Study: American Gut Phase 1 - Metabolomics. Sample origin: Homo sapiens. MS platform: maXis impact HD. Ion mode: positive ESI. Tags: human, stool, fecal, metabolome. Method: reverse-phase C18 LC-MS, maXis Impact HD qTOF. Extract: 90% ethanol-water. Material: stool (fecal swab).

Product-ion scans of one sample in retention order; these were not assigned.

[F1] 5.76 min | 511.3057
75.0421 2
81.0731 3
83.0851 3
130.8335 2
133.0905 2
155.0086 8
177.0248 2
179.1077 3
187.1506 3
193.1611 2
199.1713 12
200.1774 5
220.1067 2
223.1725 2
229.0581 4
247.0585 3
313.2771 3
331.2319 2
337.2778 3
339.2884 100
340.2935 22
419.2557 7
441.3065 2
449.2515 6
459.3831 2
468.1738 2
469.3263 3
473.3527 2
475.2783 7
493.2966 6
494.2873 3
495.3145 2
508.2709 4
509.2397 9
509.2980 9
511.3025 7

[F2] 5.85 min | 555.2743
95.0875 16
159.1177 7
160.1024 7
171.1213 7
176.9708 7
177.1224 11
211.9932 7
239.8685 8
245.1868 7
259.2082 8
306.1509 8
319.1697 8
335.1406 7
337.2858 7
363.3333 12
371.1568 7
371.3044 7
373.2425 9
375.2120 9
433.2894 7
438.7086 10
453.2789 8
465.3178 8
473.3509 11
481.1964 7
493.2582 7
495.2565 31
496.2510 9
508.2476 7
510.3533 13
519.4100 8
525.2486 7
533.0465 13
552.2830 13
553.2800 8
555.2797 100

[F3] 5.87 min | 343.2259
95.0843 8
103.0207 9
120.0490 7
121.1036 24
136.1260 7
141.0321 8
145.1036 9
166.1616 6
185.0131 11
185.0342 7
185.0970 8
189.0893 6
198.1865 8
205.1033 8
237.1338 11
271.1194 8
283.2487 7
288.0837 9
290.1381 7
296.3067 5
297.2293 8
300.1975 7
300.7263 10
341.2082 6
341.2526 7
343.2244 100

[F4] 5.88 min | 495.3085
77.9357 2
82.0710 2
93.0689 2
95.0843 3
97.1023 4
98.9856 15
102.0667 2
104.1074 2
106.0851 2
111.1177 2
124.1198 2
125.0022 4
149.1321 2
155.0102 59
165.0915 20
173.0220 29
184.0733 100
185.0744 7
229.0475 35
230.0477 5
247.0589 10
249.2668 4
255.1679 3
281.2427 2
305.2843 3
323.2903 3
339.2865 3
395.2375 2
397.8672 2
439.3176 3
446.7874 2
457.3327 2
478.3349 4
492.2794 3
493.2956 5
495.3099 12

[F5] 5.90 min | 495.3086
79.0553 3
81.0696 7
93.0762 3
97.0985 3
98.9835 25
109.1012 4
116.9938 5
119.0850 3
121.1049 3
123.1199 5
125.0018 5
135.1203 6
155.0101 100
156.0119 5
165.0921 12
171.0026 4
173.0204 29
181.1142 3
184.0740 31
185.0731 5
196.1003 3
199.1693 5
213.1875 4
216.9050 3
229.0472 49
249.2556 8
252.1761 4
305.2861 3
323.2984 5
327.2939 3
336.3020 3
339.2935 3
360.3118 3
375.2069 3
493.2439 3
495.3094 32

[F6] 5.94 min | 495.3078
85.1051 2
86.0965 6
95.0839 3
98.9855 4
104.1057 24
105.1108 2
107.0820 2
109.1013 2
116.9948 2
123.1161 3
125.0005 12
131.0712 2
134.1053 2
151.1493 2
155.0101 43
161.1315 2
173.0207 14
177.1108 2
184.0739 100
185.0751 6
205.1473 3
229.0462 20
230.0471 2
232.1309 2
240.0978 2
247.0590 6
258.1114 4
259.1120 2
305.2886 2
313.2733 4
342.6740 2
417.2446 3
446.2924 3
478.3337 9
479.3273 3
495.3125 17

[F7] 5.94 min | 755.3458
89.0594 3
137.0925 2
143.0161 2
145.1014 2
171.1404 4
175.1496 5
183.1175 3
185.1277 2
199.1375 2
253.1983 11
309.2219 2
314.2224 2
395.2227 2
455.2414 4
480.0320 2
513.2353 2
513.2876 3
515.2598 2
516.2729 2
544.5586 2
575.2904 3
576.2872 2
633.3152 2
633.9068 2
635.3094 6
636.3145 3
676.4846 2
693.3342 3
694.3499 2
695.3358 13
696.3290 11
751.3922 5
752.5571 3
753.3720 20
753.4985 100
755.3470 72

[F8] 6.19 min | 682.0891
89.0605 100
121.0665 16
124.0795 15
133.0858 75
166.0943 20
177.1121 65
221.1380 30
227.2024 11
247.2035 32
265.1612 11
276.1590 15
291.2289 16
292.2306 10
330.7446 14
333.1988 13
407.2005 17
419.2276 13
451.2299 19
495.2536 20
674.4265 10
674.7588 18
675.1046 11
676.4279 15
676.7434 12
678.7936 15
679.4168 29
679.4842 23
680.0957 45
680.4371 51
682.0839 77

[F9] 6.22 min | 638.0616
80.0556 26
85.1024 13
87.0458 13
89.0605 81
102.0677 29
124.0825 30
133.0866 100
134.0881 15
155.1010 22
165.0911 17
166.0905 24
177.1122 56
188.1036 18
199.1237 21
210.1176 16
227.2040 22
247.2035 24
254.1397 17
273.2207 15
291.2359 41
298.1677 14
309.1860 15
311.1964 19
363.1717 15
407.2055 27
451.2364 21
495.2561 18
630.7333 15
632.0439 31
632.3829 18
635.4027 13
636.0668 30
636.3520 22
636.4086 76
638.0605 77

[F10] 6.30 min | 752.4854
227.2016 2
228.2045 1
551.3033 3
749.4506 2
749.9481 2
752.4850 100

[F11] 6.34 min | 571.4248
89.0600 3
133.0863 5
177.1128 3
221.1381 1
227.2007 100
228.2041 16
229.2066 1
359.2787 1
553.3950 23
554.3986 7
555.3998 2
571.4252 14

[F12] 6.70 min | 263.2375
79.0561 10
93.0662 5
95.0889 8
97.0638 13
107.0805 4
109.1033 12
110.1037 6
111.0767 9
119.0890 18
122.1074 6
123.1186 4
133.1047 12
135.1179 4
139.1104 9
141.1293 10
149.1292 5
161.1336 7
163.1553 11
193.1575 6
199.0370 5
203.1790 5
204.0918 7
217.1921 8
220.0277 5
233.1149 7
236.1409 6
243.2097 6
245.1138 10
245.2248 49
246.2182 8
263.2388 100

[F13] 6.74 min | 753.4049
89.0614 3
133.0866 9
134.0907 4
145.0997 5
147.1149 9
149.1001 4
175.1469 5
199.1335 4
207.2149 3
221.1407 4
283.2071 6
284.2010 4
307.2644 11
325.2729 11
378.3065 4
453.2937 17
454.3030 5
509.3393 3
511.3396 4
513.3238 18
573.3386 14
631.3765 4
633.3608 17
634.3506 5
691.3798 5
691.4192 5
692.4164 3
693.3872 26
694.3839 13
708.2351 3
749.4650 39
750.3177 4
750.4078 8
750.4672 52
751.4667 27
753.4069 100

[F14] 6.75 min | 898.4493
123.1191 8
175.1480 11
181.1035 9
183.1165 11
197.1365 6
199.1328 8
199.1653 9
227.2032 13
396.2954 11
421.2894 8
434.3245 15
477.2927 8
537.3168 16
595.3602 12
597.3550 19
599.3068 8
601.3604 9
611.3392 7
655.3718 10
663.3469 8
717.3681 10
775.4514 8
777.3975 13
778.4189 10
779.3991 12
835.4539 17
837.4233 37
838.4346 20
894.5099 9
894.5731 11
895.4642 82
895.5868 16
896.4680 42
896.6036 12
896.6481 8
898.4458 100

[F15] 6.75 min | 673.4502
87.0470 1
103.0372 1
144.0793 1
163.1426 1
165.0961 1
172.1481 1
175.0945 1
187.1445 1
193.1290 1
211.1223 2
229.2083 2
252.1660 1
255.2259 1
283.2641 1
288.1255 1
311.2685 1
375.1965 2
399.7460 1
435.1910 1
447.2191 1
457.2877 1
551.3578 1
556.8160 1
570.6791 1
586.4610 1
597.3632 1
625.8317 1
631.2196 1
652.0644 1
670.3687 2
670.4092 3
670.5053 1
670.9524 2
671.4009 2
671.5013 2
673.4485 100

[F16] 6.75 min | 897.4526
145.1024 3
169.1033 3
175.1478 3
178.9504 2
181.1030 3
187.1478 2
199.1482 3
211.1517 3
213.1647 3
221.1434 5
243.1737 3
335.2697 5
477.2958 3
535.3361 2
595.3578 6
597.3443 3
598.3481 2
657.3768 7
658.3700 3
715.4099 3
717.3849 8
719.4470 3
776.4339 3
777.4285 4
835.4492 4
837.4297 14
838.4202 8
839.4485 3
893.4476 4
893.5281 3
893.5818 7
894.5889 8
895.0485 3
895.4705 29
895.5889 7
897.4448 100

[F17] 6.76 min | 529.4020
89.0613 26
124.0641 15
125.0637 16
133.0851 41
134.0690 15
149.1305 13
155.1017 12
160.0768 100
161.0725 15
168.1069 13
177.0686 12
177.1062 85
224.0641 13
231.1371 16
244.1565 16
255.2299 34
285.2123 12
293.2803 16
327.2002 15
343.2162 20
345.1550 13
355.3003 13
388.2583 12
417.2513 12
463.2367 11
471.2924 16
489.2923 16
496.8424 15
509.4058 12
511.3913 36
526.4244 20
526.8362 12
527.3082 12
527.3486 28
527.4382 12
529.3959 77

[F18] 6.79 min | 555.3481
89.0605 10
117.0547 13
133.0836 9
133.1043 6
143.1121 4
146.0916 4
147.1207 7
188.1042 8
217.1662 4
227.2010 100
228.2032 10
255.2332 47
256.2321 15
257.2334 5
259.2341 4
295.0884 4
369.3356 9
370.3427 5
372.4488 4
399.2702 3
409.2333 5
413.7960 4
434.3065 4
449.2281 4
493.0920 3
493.3207 6
496.2687 6
539.4124 5
552.2690 13
552.4006 6
552.8312 6
552.8718 7
553.2540 7
553.3326 13
553.3711 9
555.3472 64

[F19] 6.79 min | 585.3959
79.0559 5
103.0367 2
125.1344 5
133.0863 3
147.1183 2
155.0952 2
177.1616 2
184.8513 2
191.0939 2
199.1283 3
217.1270 3
227.1995 35
228.2003 10
254.1398 2
255.2302 13
287.1135 3
309.2815 3
311.2242 3
337.1870 2
341.6819 2
347.2200 2
402.2654 4
432.3872 2
462.2867 7
463.2971 4
513.8199 3
522.3135 5
525.1371 3
547.4315 2
551.3167 3
555.3524 3
581.3377 3
582.3392 35
583.3417 12
583.3898 3
585.3964 100

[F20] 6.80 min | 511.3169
85.1042 2
89.0606 10
104.1073 2
117.0910 3
133.0854 7
142.0267 2
147.1197 1
161.1002 1
166.0947 3
175.1290 1
177.1139 4
199.1309 2
210.1179 2
211.2079 2
221.1340 1
255.2328 62
256.2323 13
257.2400 2
291.2180 2
293.2007 3
337.2258 2
359.7501 2
381.2583 1
421.2447 1
473.3519 2
477.2977 2
500.3297 6
500.8262 5
501.3185 2
508.3053 3
508.8335 3
509.3102 5
509.3540 5
511.3178 100

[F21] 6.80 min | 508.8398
81.0790 2
85.1021 4
88.9996 2
89.0590 11
95.0840 2
104.1100 2
120.9587 2
133.0873 12
142.0274 2
144.0798 3
166.0877 3
167.1107 2
177.1161 5
197.1013 2
210.1269 3
212.1337 2
217.1118 2
227.2007 3
236.1562 2
255.2318 100
256.2364 13
257.2473 2
277.1601 2
279.2211 3
293.1990 2
306.1605 2
333.1845 2
395.2292 3
447.2676 2
500.3274 14
506.3321 2
506.4079 2
507.2946 14
508.8426 6

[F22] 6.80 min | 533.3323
87.0436 2
89.0598 10
114.0676 2
166.0880 5
177.1132 6
179.1104 2
211.2084 7
214.1214 2
227.1979 20
227.2432 2
243.1178 2
255.2335 52
256.1744 2
256.2366 10
274.1242 3
308.2651 2
316.2151 2
325.2725 4
425.2889 2
441.2944 2
486.7919 3
498.2583 2
502.3799 2
503.3569 4
509.2939 3
522.3333 2
530.2988 5
530.3382 3
530.8461 7
531.2737 4
531.3831 43
533.3310 100

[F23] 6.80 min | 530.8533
89.0589 11
90.0664 7
131.0726 10
133.0871 34
137.1335 4
156.1008 4
160.0746 7
166.0917 8
171.1190 5
175.0946 4
177.0963 7
205.1598 5
210.1139 6
210.2001 6
227.2013 8
230.1109 4
232.1294 7
255.2350 100
256.2335 36
315.2115 10
324.2408 4
337.2386 5
337.7241 4
338.3479 4
410.2383 5
432.7428 5
461.3475 4
473.1899 4
511.3860 5
520.3697 4
522.3396 12
522.8450 7
523.7595 6
528.3181 4
529.3018 34
530.8555 14

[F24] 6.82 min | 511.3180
89.0590 6
102.0675 2
117.0563 2
117.0883 7
121.0990 3
133.0864 10
142.0266 8
159.1161 2
166.0947 4
176.9925 2
177.1080 2
186.1272 4
188.1063 4
215.1814 2
221.1375 3
227.1987 37
232.0240 2
232.1260 4
255.2321 49
256.2374 16
273.1917 2
399.2462 2
454.3907 2
481.2694 3
508.8357 3
509.2664 2
509.3112 6
511.3168 100

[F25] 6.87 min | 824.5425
255.2326 4
256.2347 2
595.3314 2
820.5883 2
824.5417 100

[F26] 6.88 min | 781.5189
551.3055 1
779.5129 100
781.5200 11

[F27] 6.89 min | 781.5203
779.5140 100
781.5213 11

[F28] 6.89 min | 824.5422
255.2356 2
256.2336 3
595.3289 1
596.3335 1
820.5834 3
821.5929 2
824.5426 100

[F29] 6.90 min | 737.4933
735.4875 100
737.4931 10

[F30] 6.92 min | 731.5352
89.0598 6
133.0868 5
177.1144 2
255.2325 100
256.2357 17
257.2413 2
507.2794 2
713.5066 8
714.5096 2
731.5370 19

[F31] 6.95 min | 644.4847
89.0602 4
133.0864 5
177.1123 2
255.2324 100
256.2356 18
257.2377 2
419.2251 2
625.4525 13
626.4565 4
627.4565 1
642.4790 45
644.4875 3

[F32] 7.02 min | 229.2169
85.1022 10
89.0434 8
89.0615 18
103.0757 48
109.0993 8
117.0876 20
118.0780 7
121.0999 7
122.1033 11
159.1397 5
167.1366 6
177.1664 6
211.1262 7
229.2145 100

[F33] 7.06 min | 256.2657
85.1005 12
137.9638 10
138.0928 9
147.1196 10
175.0936 9
221.1575 8
229.1399 13
238.1239 22
240.2343 7
240.2659 8
256.2637 100

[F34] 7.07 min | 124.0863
81.0688 2
122.0733 3
124.0864 100

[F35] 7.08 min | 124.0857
80.0548 6
102.9484 6
124.0877 100

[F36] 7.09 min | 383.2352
97.1014 98
100.0742 56
130.0816 59
150.1013 90
263.2382 66
321.2046 63
338.3261 51
339.3405 49
358.1148 80
364.3283 41
366.8661 49
381.2627 100

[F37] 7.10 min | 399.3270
83.0499 7
95.0854 14
109.1006 8
119.0871 6
135.1232 6
146.0600 7
149.1337 16
157.0949 12
161.1385 6
163.1053 7
168.1125 9
170.1091 7
171.1159 6
176.0873 7
176.2247 7
178.1583 9
183.1187 11
187.1105 6
209.1554 6
225.0883 9
227.1769 9
230.1324 9
252.9361 9
255.1203 7
279.2356 7
318.2228 11
320.0732 12
334.3389 7
351.3449 6
352.3653 16
362.3062 7
380.0478 8
382.3246 14
397.2498 8
397.2947 17
399.3219 100

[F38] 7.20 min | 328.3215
77.0057 5
79.0034 4
79.0548 11
85.1016 3
90.0924 90
95.0137 5
118.0290 3
123.1151 4
124.1270 5
131.0691 4
133.0996 5
141.0726 5
147.1194 5
156.9128 5
157.0783 5
159.1151 7
167.1051 7
173.1208 4
177.1114 4
184.1252 3
189.1568 4
193.1152 3
201.1301 3
207.1400 4
215.1733 4
239.2353 8
245.1572 4
265.1625 7
274.2598 4
282.2884 5
292.2898 4
310.3001 5
311.2882 6
326.2041 4
326.3012 4
328.3240 100

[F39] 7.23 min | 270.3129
145.1033 71
188.1548 84
229.2270 100

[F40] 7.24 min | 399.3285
81.0700 4
103.0450 7
109.1025 4
119.0910 4
123.1148 4
127.0718 4
145.1052 4
146.1054 4
149.1336 8
150.1029 4
159.0799 4
159.1164 8
173.0951 8
175.1507 3
177.1271 7
179.1680 4
183.1750 3
187.1474 4
189.1673 8
203.1767 4
205.1868 3
227.1353 4
253.2128 4
259.1629 4
259.2588 4
295.0163 4
299.1718 5
301.6879 5
342.2879 4
352.3514 6
381.3146 10
397.2330 4
397.2556 6
397.2954 7
397.3466 12
399.3240 100
